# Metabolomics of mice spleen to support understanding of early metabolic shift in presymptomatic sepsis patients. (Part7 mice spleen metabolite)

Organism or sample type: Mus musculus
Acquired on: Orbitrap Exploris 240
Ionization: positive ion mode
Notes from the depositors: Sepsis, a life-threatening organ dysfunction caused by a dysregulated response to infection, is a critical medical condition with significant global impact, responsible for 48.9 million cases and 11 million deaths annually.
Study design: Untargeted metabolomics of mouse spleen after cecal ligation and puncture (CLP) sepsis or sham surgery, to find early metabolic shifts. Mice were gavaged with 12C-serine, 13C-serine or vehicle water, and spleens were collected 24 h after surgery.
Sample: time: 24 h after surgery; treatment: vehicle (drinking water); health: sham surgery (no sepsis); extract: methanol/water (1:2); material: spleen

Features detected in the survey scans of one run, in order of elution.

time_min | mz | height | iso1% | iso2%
6.34 | 861.458 | 5.2e5 | - | -
6.34 | 478.230 | 3.1e5 | - | -
6.34 | 786.441 | 3.1e5 | - | -
6.35 | 574.641 | 2.6e6 | 92 | -
6.35 | 130.159 | 2.0e6 | - | -
6.35 | 292.129 | 1.9e6 | - | -
6.35 | 546.267 | 1.9e6 | 70 | -
6.35 | 693.832 | 1.7e6 | 81 | -
6.35 | 633.346 | 1.5e6 | - | -
6.35 | 843.792 | 1.2e6 | 125 | -
6.35 | 462.890 | 1.2e6 | - | -
6.35 | 481.751 | 9.8e5 | - | -
6.35 | 633.096 | 9.4e5 | 90 | -
6.35 | 883.487 | 9.2e5 | 147 | -
6.35 | 629.842 | 8.9e5 | - | -
6.35 | 397.261 | 8.5e5 | - | -
6.35 | 199.144 | 7.7e5 | - | -
6.35 | 696.705 | 6.0e5 | - | -
6.35 | 545.298 | 5.4e5 | - | -
6.35 | 372.214 | 4.4e5 | - | -
6.35 | 385.244 | 3.8e5 | - | -
6.37 | 517.269 | 2.8e6 | 65 | -
6.37 | 622.992 | 2.0e6 | 91 | -
6.37 | 699.131 | 1.7e6 | 60 | -
6.37 | 627.833 | 1.6e6 | - | -
6.37 | 698.881 | 1.4e6 | 126 | -
6.37 | 327.201 | 1.3e6 | - | -
6.37 | 407.767 | 1.3e6 | - | -
6.37 | 839.120 | 1.1e6 | 129 | -
6.37 | 393.213 | 8.7e5 | - | -
6.37 | 530.696 | 6.8e5 | - | -
6.37 | 530.495 | 6.4e5 | - | -
6.37 | 530.896 | 6.1e5 | - | -
6.37 | 630.093 | 5.9e5 | - | -
6.37 | 417.217 | 3.6e5 | - | -
6.37 | 534.267 | 3.5e5 | - | -
6.38 | 319.140 | 1.7e6 | - | -
6.38 | 681.837 | 1.7e6 | 69 | -
6.38 | 426.175 | 1.0e6 | - | -
6.38 | 500.356 | 9.1e5 | - | -
6.38 | 657.429 | 8.4e5 | - | -
6.38 | 620.375 | 6.1e5 | - | -
6.38 | 451.212 | 5.5e5 | - | -
6.38 | 475.277 | 3.9e5 | - | -
6.38 | 395.726 | 3.2e5 | - | -
6.39 | 329.150 | 3.2e6 | - | -
6.39 | 650.315 | 3.1e6 | 72 | -
6.39 | 404.193 | 2.7e6 | - | -
6.39 | 582.775 | 2.5e6 | 59 | -
6.39 | 483.293 | 2.2e6 | - | -
6.39 | 723.732 | 1.9e6 | 98 | -
6.39 | 333.156 | 1.7e6 | - | -
6.39 | 433.879 | 1.5e6 | 59 | -
6.39 | 684.876 | 1.5e6 | 46 | -
6.39 | 188.152 | 1.4e6 | - | -
6.39 | 685.126 | 1.3e6 | - | -
6.39 | 736.713 | 1.3e6 | 104 | -
6.39 | 537.256 | 1.2e6 | 70 | -
6.39 | 272.186 | 1.1e6 | - | -
6.39 | 384.549 | 1.1e6 | 71 | -
6.39 | 684.625 | 9.3e5 | - | -
6.39 | 512.584 | 9.3e5 | 88 | -
6.39 | 768.371 | 8.4e5 | 76 | -
6.39 | 262.119 | 8.0e5 | - | -
6.39 | 596.791 | 5.3e5 | 57 | -
6.39 | 253.164 | 4.5e5 | - | -
6.39 | 577.824 | 3.3e5 | - | -
6.39 | 391.200 | 2.8e5 | - | -
6.40 | 634.315 | 1.6e6 | 101 | -
6.40 | 332.218 | 1.4e6 | - | -
6.40 | 471.301 | 1.1e6 | - | -
6.40 | 601.570 | 7.8e5 | - | -
6.40 | 354.200 | 5.5e5 | - | -
6.40 | 801.424 | 5.0e5 | 119 | -
6.40 | 601.320 | 4.5e5 | 107 | -
6.40 | 811.451 | 4.0e5 | - | -
6.40 | 595.814 | 3.4e5 | - | -
6.40 | 760.736 | 3.3e5 | - | -
6.41 | 576.913 | 3.0e6 | - | -
6.41 | 960.515 | 3.0e6 | 132 | -
6.41 | 577.113 | 2.8e6 | - | -
6.41 | 163.075 | 2.5e6 | - | -
6.41 | 547.257 | 2.3e6 | 57 | -
6.41 | 576.712 | 2.2e6 | - | -
6.41 | 756.082 | 2.2e6 | 125 | -
6.41 | 726.385 | 2.0e6 | 49 | -
6.41 | 202.084 | 1.3e6 | - | -
6.41 | 734.368 | 1.2e6 | 51 | -
6.41 | 726.134 | 1.2e6 | 109 | -
6.41 | 500.782 | 1.1e6 | 52 | -
6.41 | 567.314 | 1.0e6 | 67 | -
6.41 | 567.564 | 8.9e5 | - | -
6.41 | 610.635 | 8.5e5 | 101 | -
6.41 | 577.514 | 8.4e5 | - | -
6.41 | 611.839 | 8.3e5 | 75 | -
6.41 | 734.118 | 8.3e5 | 127 | -
6.41 | 439.267 | 7.3e5 | - | -
6.41 | 80.100 | 7.1e5 | - | -
6.41 | 774.860 | 6.7e5 | 77 | -
6.41 | 583.351 | 6.6e5 | - | -
6.41 | 581.791 | 5.9e5 | 114 | -
6.41 | 80.127 | 5.7e5 | - | -
6.41 | 739.865 | 5.1e5 | - | -
6.41 | 722.863 | 4.6e5 | 83 | -
6.41 | 458.309 | 4.4e5 | - | -
6.41 | 967.840 | 3.4e5 | - | -
6.41 | 475.222 | 2.8e5 | - | -
6.42 | 649.341 | 2.0e6 | 60 | -
6.42 | 149.074 | 1.9e6 | - | -
6.42 | 306.145 | 1.7e6 | - | -
6.42 | 692.362 | 1.6e6 | 41 | -
6.42 | 279.137 | 1.2e6 | - | -
6.42 | 261.127 | 1.2e6 | - | -
6.42 | 445.760 | 5.2e5 | - | -
6.43 | 613.655 | 9.5e5 | 97 | -
6.43 | 371.229 | 9.4e5 | - | -
6.43 | 412.593 | 8.2e5 | - | -
6.43 | 366.202 | 8.1e5 | - | -
6.43 | 402.233 | 7.1e5 | - | -
6.43 | 608.983 | 5.5e5 | - | -
6.43 | 525.636 | 4.7e5 | - | -
6.43 | 326.207 | 3.4e5 | - | -
6.44 | 742.647 | 2.9e6 | - | -
6.44 | 876.704 | 1.8e6 | 167 | -
6.44 | 390.740 | 1.5e6 | 35 | -
6.44 | 653.317 | 1.3e6 | 61 | -
6.44 | 504.509 | 1.1e6 | - | -
6.44 | 590.310 | 8.8e5 | - | -
6.44 | 85.326 | 8.3e5 | - | -
6.44 | 701.565 | 7.9e5 | - | -
6.44 | 504.763 | 7.8e5 | - | -
6.44 | 701.967 | 7.0e5 | - | -
6.44 | 520.629 | 6.3e5 | - | -
6.44 | 432.721 | 6.2e5 | - | -
6.44 | 410.260 | 5.4e5 | - | -
6.44 | 703.379 | 4.6e5 | - | -
6.45 | 794.906 | 3.2e6 | 50 | -
6.45 | 234.133 | 3.0e6 | - | -
6.45 | 876.954 | 2.8e6 | 81 | -
6.45 | 742.897 | 2.4e6 | - | -
6.45 | 724.142 | 2.3e6 | 68 | -
6.45 | 717.838 | 2.1e6 | 77 | -
6.45 | 637.994 | 1.8e6 | 143 | -
6.45 | 579.716 | 1.6e6 | - | -
6.45 | 742.395 | 1.6e6 | - | -
6.45 | 482.251 | 1.4e6 | - | -
6.45 | 203.086 | 1.3e6 | - | -
6.45 | 579.916 | 1.3e6 | - | -
6.45 | 743.147 | 1.2e6 | - | -
6.45 | 965.522 | 1.1e6 | 90 | -
6.45 | 512.583 | 1.1e6 | - | -
6.45 | 579.515 | 9.1e5 | - | -
6.45 | 763.398 | 8.9e5 | - | -
6.45 | 529.938 | 7.8e5 | - | -
6.45 | 729.887 | 7.3e5 | - | -
6.45 | 580.117 | 7.1e5 | - | -
6.45 | 701.766 | 6.2e5 | - | -
6.45 | 512.594 | 6.1e5 | - | -
6.45 | 730.137 | 4.6e5 | - | -
6.47 | 596.584 | 3.1e6 | 88 | -
6.47 | 652.854 | 1.7e6 | 80 | -
6.47 | 644.340 | 1.7e6 | 65 | -
6.47 | 802.770 | 1.5e6 | - | -
6.47 | 421.256 | 1.3e6 | - | -
6.47 | 482.502 | 1.3e6 | - | -
6.47 | 594.648 | 1.3e6 | 99 | -
6.47 | 554.330 | 1.2e6 | - | -
6.47 | 494.259 | 1.1e6 | - | -
6.47 | 583.835 | 9.5e5 | - | -
6.47 | 316.223 | 8.6e5 | - | -
6.47 | 813.082 | 8.2e5 | - | -
6.47 | 491.240 | 6.3e5 | 95 | -
6.47 | 751.889 | 5.8e5 | - | -
6.47 | 583.377 | 4.3e5 | 58 | -
6.47 | 751.638 | 4.1e5 | - | -
6.47 | 777.777 | 4.0e5 | - | -
6.47 | 647.115 | 3.8e5 | - | -
6.47 | 536.306 | 3.5e5 | - | -
6.47 | 790.433 | 3.0e5 | - | -
6.48 | 520.314 | 2.7e6 | - | -
6.48 | 850.430 | 1.5e6 | 99 | -
6.48 | 346.137 | 1.4e6 | - | -
6.48 | 324.155 | 1.3e6 | - | -
6.48 | 614.344 | 9.9e5 | 80 | -
6.48 | 86.096 | 9.8e5 | - | -
6.48 | 650.308 | 8.3e5 | - | -
6.48 | 267.168 | 6.2e5 | - | -
6.48 | 968.167 | 6.2e5 | - | -
6.48 | 612.320 | 5.6e5 | - | -
6.48 | 583.585 | 5.1e5 | 89 | -
6.48 | 733.907 | 4.9e5 | 62 | -
6.49 | 573.817 | 2.4e6 | 58 | -
6.49 | 314.090 | 1.8e6 | - | -
6.49 | 159.092 | 1.6e6 | - | -
6.49 | 614.594 | 1.5e6 | - | -
6.49 | 513.275 | 1.2e6 | 61 | -
6.49 | 599.281 | 1.1e6 | - | -
6.49 | 892.992 | 8.6e5 | 83 | -
6.49 | 726.125 | 8.5e5 | - | -
6.49 | 185.128 | 8.0e5 | - | -
6.49 | 615.524 | 7.1e5 | - | -
6.49 | 726.877 | 6.5e5 | - | -
6.49 | 615.322 | 6.3e5 | - | -
6.49 | 117.070 | 6.3e5 | - | -
6.49 | 391.693 | 4.6e5 | - | -
6.49 | 588.795 | 4.4e5 | - | -
6.50 | 688.844 | 2.3e6 | - | -
6.50 | 538.269 | 1.7e6 | 30 | -
6.50 | 747.884 | 1.6e6 | 135 | -
6.50 | 356.162 | 1.5e6 | - | -
6.50 | 732.367 | 1.2e6 | 86 | -
6.50 | 768.903 | 1.2e6 | 70 | -
6.50 | 559.672 | 1.1e6 | - | -
6.50 | 597.882 | 8.8e5 | 78 | -
6.50 | 768.653 | 8.3e5 | 152 | -
6.50 | 683.125 | 8.2e5 | 76 | -
6.50 | 683.376 | 7.6e5 | 47 | -
6.50 | 772.654 | 7.1e5 | 64 | -
6.50 | 910.832 | 7.0e5 | - | -
6.50 | 636.861 | 6.8e5 | - | -
6.50 | 848.477 | 6.7e5 | 138 | -
6.50 | 316.127 | 6.7e5 | - | -
6.50 | 598.779 | 5.5e5 | 64 | -
6.50 | 772.406 | 5.1e5 | 108 | -
6.50 | 598.509 | 4.7e5 | - | -
6.50 | 746.151 | 4.7e5 | - | -
6.50 | 600.588 | 4.3e5 | - | -
6.50 | 420.005 | 3.7e5 | - | -
6.50 | 636.610 | 3.3e5 | - | -
6.50 | 491.616 | 3.0e5 | - | -
6.50 | 205.083 | 3.0e5 | - | -
6.50 | 615.725 | 3.0e5 | - | -
6.50 | 470.297 | 2.7e5 | - | -
6.51 | 748.135 | 2.5e6 | 54 | -
6.51 | 227.175 | 2.4e6 | 13 | -
6.51 | 600.337 | 2.3e6 | 70 | -
6.51 | 528.936 | 1.7e6 | 102 | -
6.51 | 776.102 | 1.6e6 | 138 | -
6.51 | 373.281 | 1.2e6 | - | -
6.51 | 794.165 | 1.0e6 | 65 | -
6.51 | 569.378 | 9.2e5 | - | -
6.51 | 616.816 | 8.0e5 | - | -
6.51 | 104.053 | 6.2e5 | - | -
6.51 | 598.709 | 5.7e5 | - | -
6.51 | 793.401 | 5.6e5 | 125 | -
6.51 | 421.212 | 5.2e5 | - | -
6.51 | 560.341 | 5.1e5 | - | -
6.51 | 657.323 | 4.9e5 | - | -
6.51 | 545.771 | 3.3e5 | - | -
6.51 | 574.952 | 3.0e5 | 74 | -
6.52 | 790.661 | 3.0e6 | 10 | -
6.52 | 309.145 | 2.4e6 | - | -
6.52 | 790.410 | 1.8e6 | 132 | -
6.52 | 646.034 | 1.5e6 | 101 | -
6.52 | 791.162 | 1.4e6 | - | -
6.52 | 632.730 | 1.1e6 | - | -
6.52 | 632.931 | 1.1e6 | - | -
6.52 | 540.282 | 1.0e6 | - | -
6.52 | 632.530 | 9.5e5 | - | -
6.52 | 409.242 | 9.4e5 | - | -
6.52 | 320.124 | 9.0e5 | - | -
6.52 | 799.781 | 7.7e5 | 116 | -
6.52 | 635.733 | 6.8e5 | - | -
6.52 | 633.131 | 6.7e5 | - | -
6.52 | 472.800 | 5.3e5 | 71 | -
6.52 | 598.911 | 4.5e5 | - | -
6.52 | 815.419 | 4.5e5 | 71 | -
6.52 | 792.450 | 4.2e5 | - | -
6.52 | 906.160 | 4.0e5 | 108 | -
6.52 | 633.332 | 3.5e5 | - | -
6.52 | 527.290 | 3.5e5 | - | -
6.52 | 578.803 | 3.2e5 | - | -
6.52 | 350.171 | 2.9e5 | - | -
6.53 | 618.098 | 2.6e6 | 44 | -
6.53 | 617.847 | 2.4e6 | 88 | -
6.53 | 533.348 | 2.0e6 | 49 | -
6.53 | 401.287 | 2.0e6 | - | -
6.53 | 823.461 | 1.9e6 | 154 | -
6.53 | 571.962 | 1.9e6 | 88 | -
6.53 | 409.724 | 1.4e6 | 51 | -
6.53 | 166.086 | 1.3e6 | - | -
6.53 | 72.081 | 1.0e6 | - | -
6.53 | 653.317 | 9.2e5 | - | -
6.53 | 302.208 | 8.6e5 | - | -
6.53 | 495.293 | 8.1e5 | - | -
6.53 | 635.533 | 6.8e5 | - | -
6.53 | 836.927 | 5.5e5 | 143 | -
6.53 | 669.943 | 5.3e5 | - | -
6.53 | 174.149 | 5.3e5 | - | -
6.53 | 724.846 | 5.0e5 | 101 | -
6.53 | 446.259 | 4.6e5 | - | -
6.53 | 594.839 | 4.5e5 | - | -
6.53 | 635.933 | 4.3e5 | - | -
6.53 | 324.189 | 3.9e5 | - | -
6.53 | 898.444 | 3.0e5 | - | -
6.53 | 627.312 | 2.7e5 | - | -
6.54 | 661.103 | 2.9e6 | - | -
6.54 | 616.936 | 2.2e6 | - | -
6.54 | 642.833 | 2.2e6 | - | -
6.54 | 642.582 | 1.7e6 | 79 | -
6.54 | 617.137 | 1.7e6 | - | -
6.54 | 616.736 | 1.5e6 | - | -
6.54 | 617.338 | 1.4e6 | - | -
6.54 | 614.076 | 1.1e6 | 48 | -
6.54 | 451.219 | 1.0e6 | 27 | -
6.54 | 837.177 | 1.0e6 | 65 | -
6.54 | 614.328 | 1.0e6 | - | -
6.54 | 694.852 | 1.0e6 | - | -
6.54 | 702.838 | 9.1e5 | - | -
6.54 | 613.826 | 8.3e5 | - | -
6.54 | 695.104 | 7.6e5 | - | -
6.54 | 392.218 | 7.4e5 | - | -
6.54 | 818.098 | 6.6e5 | 125 | -
6.54 | 666.097 | 6.5e5 | 90 | -
6.54 | 776.664 | 6.1e5 | - | -
6.54 | 776.411 | 6.0e5 | 79 | -
6.54 | 717.706 | 6.0e5 | 122 | -
6.54 | 857.441 | 5.5e5 | - | -
6.54 | 617.538 | 5.3e5 | - | -
6.54 | 702.587 | 5.3e5 | 125 | -
6.54 | 694.602 | 4.8e5 | - | -
6.54 | 784.397 | 4.2e5 | - | -
6.54 | 670.342 | 4.1e5 | - | -
6.54 | 665.846 | 4.1e5 | 119 | -
6.54 | 669.742 | 3.9e5 | - | -
6.54 | 925.802 | 3.6e5 | 118 | -
6.54 | 163.977 | 2.8e5 | - | -
6.55 | 275.142 | 1.4e6 | - | -
6.55 | 285.124 | 1.2e6 | - | -
6.55 | 320.161 | 1.1e6 | - | -
6.55 | 631.717 | 1.1e6 | 107 | -
6.55 | 485.251 | 9.9e5 | 44 | -
6.55 | 381.724 | 8.4e5 | - | -
6.55 | 590.969 | 8.2e5 | 94 | -
6.55 | 345.213 | 6.8e5 | - | -
6.55 | 353.218 | 6.7e5 | - | -
6.55 | 787.913 | 6.7e5 | 93 | -
6.55 | 856.439 | 5.7e5 | 147 | -
6.55 | 658.698 | 4.9e5 | 132 | -
6.55 | 587.339 | 4.7e5 | - | -
6.55 | 842.086 | 4.4e5 | - | -
6.55 | 871.152 | 4.2e5 | - | -
6.55 | 503.325 | 4.2e5 | - | -
6.55 | 540.356 | 3.5e5 | - | -
6.55 | 318.202 | 2.9e5 | - | -
6.56 | 580.294 | 3.0e6 | 109 | -
6.56 | 347.171 | 1.4e6 | - | -
6.56 | 164.074 | 1.2e6 | - | -
6.56 | 369.153 | 1.2e6 | - | -
6.56 | 699.894 | 1.1e6 | - | -
6.56 | 869.935 | 9.1e5 | 70 | -
6.56 | 739.049 | 5.6e5 | - | -
6.56 | 739.383 | 3.5e5 | - | -
6.56 | 611.799 | 3.5e5 | - | -
6.57 | 120.081 | 2.7e6 | - | -
6.57 | 132.102 | 2.3e6 | - | -
6.57 | 483.238 | 2.0e6 | 44 | -
6.57 | 557.649 | 1.7e6 | 95 | -
6.57 | 716.384 | 1.7e6 | 58 | -
6.57 | 651.917 | 1.5e6 | 73 | -
6.57 | 253.152 | 1.5e6 | - | -
6.57 | 434.947 | 1.4e6 | 69 | -
6.57 | 554.986 | 1.1e6 | 79 | -
6.57 | 575.779 | 1.1e6 | - | -
6.57 | 354.200 | 1.1e6 | - | -
6.57 | 835.971 | 9.0e5 | 90 | -
6.57 | 716.642 | 8.4e5 | - | -
6.57 | 716.046 | 7.6e5 | - | -
6.57 | 716.715 | 7.5e5 | - | -
6.57 | 357.243 | 7.4e5 | - | -
6.57 | 201.123 | 7.3e5 | - | -
6.57 | 364.187 | 7.0e5 | - | -
6.57 | 326.148 | 5.1e5 | - | -
6.57 | 487.313 | 5.0e5 | - | -
6.57 | 802.416 | 4.2e5 | - | -
6.57 | 223.154 | 2.8e5 | - | -
6.59 | 540.259 | 3.1e6 | 58 | -
6.59 | 260.160 | 2.4e6 | - | -
6.59 | 774.672 | 1.7e6 | - | -
6.59 | 713.383 | 1.6e6 | 130 | -
6.59 | 282.142 | 1.5e6 | - | -
6.59 | 774.422 | 1.5e6 | - | -
6.59 | 86.096 | 1.4e6 | - | -
6.59 | 667.340 | 1.1e6 | 60 | -
6.59 | 535.540 | 1.0e6 | - | -
6.59 | 535.289 | 9.9e5 | - | -
6.59 | 774.171 | 9.4e5 | 56 | -
6.59 | 327.137 | 8.2e5 | - | -
6.59 | 130.086 | 5.4e5 | - | -
6.59 | 654.360 | 3.2e5 | - | -
6.59 | 478.301 | 2.9e5 | - | -
6.60 | 267.168 | 2.9e6 | - | -
6.60 | 458.309 | 1.8e6 | - | -
6.60 | 738.400 | 1.6e6 | 61 | -
6.60 | 617.965 | 1.1e6 | 86 | -
6.60 | 738.149 | 1.0e6 | 124 | -
6.60 | 377.185 | 1.0e6 | - | -
6.60 | 456.282 | 9.0e5 | - | -
6.60 | 658.816 | 8.7e5 | 67 | -
6.60 | 619.539 | 7.1e5 | - | -
